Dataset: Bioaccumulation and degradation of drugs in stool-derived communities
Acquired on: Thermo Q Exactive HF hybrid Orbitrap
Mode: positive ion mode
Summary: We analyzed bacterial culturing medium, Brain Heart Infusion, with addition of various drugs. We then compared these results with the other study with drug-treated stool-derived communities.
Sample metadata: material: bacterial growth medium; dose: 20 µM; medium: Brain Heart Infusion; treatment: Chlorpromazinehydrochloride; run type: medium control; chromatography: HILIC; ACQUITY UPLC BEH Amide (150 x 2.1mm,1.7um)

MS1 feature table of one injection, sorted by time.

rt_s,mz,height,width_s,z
118,239.1754,2.0e6,2,-
118,175.0866,2.0e6,2,-
118,60.0643,1.9e6,9,-
118,283.1289,7.5e5,3,-
118,318.2177,6.7e5,2,-
118,160.1333,6.5e5,4,-
118,259.1037,6.5e5,2,-
118,184.0968,6.3e5,3,-
118,211.1191,1.4e6,2,-
118,117.1025,8.5e5,3,-
118,390.1765,7.5e5,3,-
118,60.0580,6.8e5,7,-
118,84.0561,5.7e5,2,-
118,218.0924,3.5e5,5,-
119,402.3077,1.9e6,3,1
119,313.1547,1.4e6,4,1
119,138.1027,8.1e5,3,-
119,147.0553,7.0e5,3,-
119,512.2873,5.0e5,3,-
119,208.1558,4.7e5,2,-
119,75.0688,4.6e5,2,-
119,90.0917,4.8e6,2,1
119,200.0919,2.2e6,3,1
119,109.0763,1.7e6,2,-
119,298.1147,1.1e6,3,-
119,552.3758,1.1e6,7,1
119,177.1386,6.4e5,3,-
119,280.9956,3.6e5,6,-
119,285.1346,4.6e6,2,1
119,169.0972,3.8e6,3,1
119,131.0948,2.6e6,2,-
119,299.1965,1.2e6,3,1
119,303.1340,1.2e6,2,-
119,473.3447,9.9e5,2,-
119,284.1339,9.5e5,2,-
119,351.0752,8.8e5,2,-
119,554.3304,8.4e5,5,-
119,213.1597,4.6e5,6,-
119,309.2032,4.4e5,2,-
119,231.1450,4.3e5,2,-
119,760.4241,4.2e5,2,-
120,746.4198,4.5e6,2,1
120,252.1474,3.1e6,2,-
120,62.7869,3.0e6,2,-
120,264.1707,2.4e6,3,1
120,62.7879,2.1e6,2,-
120,441.3072,2.1e6,5,1
120,594.3976,1.8e6,2,1
120,169.0608,1.7e6,3,-
120,100.0509,1.0e6,2,-
120,110.0715,9.6e5,2,-
120,99.0556,9.6e5,2,-
120,625.3668,9.2e5,2,-
120,221.0921,9.0e5,5,-
120,626.3680,8.9e5,2,1
120,273.1324,5.2e5,2,-
120,189.1023,4.9e5,2,-
120,184.1444,4.3e5,2,-
120,550.1960,4.2e5,3,-
120,223.1554,3.8e5,2,-
120,152.0568,3.6e5,2,-
120,212.0740,3.6e5,6,-
120,273.1236,3.4e5,3,-
120,63.0378,3.4e5,2,-
120,413.2030,3.3e5,6,-
120,370.2085,2.0e6,2,1
120,231.1124,1.8e6,2,-
120,186.0874,1.4e6,3,-
120,333.1810,1.1e6,3,-
120,215.0485,1.1e6,5,-
120,273.1599,1.0e6,2,-
120,241.1545,9.6e5,3,-
120,252.1698,7.2e5,3,-
120,871.4932,6.0e5,3,-
120,81.0452,5.9e5,2,-
120,390.2237,5.9e5,4,-
120,116.1073,5.5e5,4,-
120,839.5232,5.4e5,3,1
120,128.0707,4.4e5,13,-
120,301.1661,4.4e5,2,-
120,246.1335,4.1e5,7,-
120,124.0672,3.8e5,3,-
120,137.1414,3.6e5,2,-
120,271.1444,3.6e5,3,-
120,282.1336,3.3e5,3,-
121,247.1189,1.8e6,2,-
121,518.2587,1.7e6,3,1
121,74.0602,1.6e6,3,-
121,196.0969,9.4e5,3,-
121,671.4132,8.4e5,3,-
121,362.2106,7.4e5,3,-
121,198.1602,5.6e5,2,-
121,534.2327,5.4e5,3,-
121,572.3443,5.1e5,3,-
121,148.1081,4.5e5,5,-
121,123.0555,3.7e5,15,-
121,837.5066,3.3e5,2,-
121,678.3973,3.3e5,2,-
121,139.0866,4.5e6,3,1
121,237.1234,4.3e6,3,1
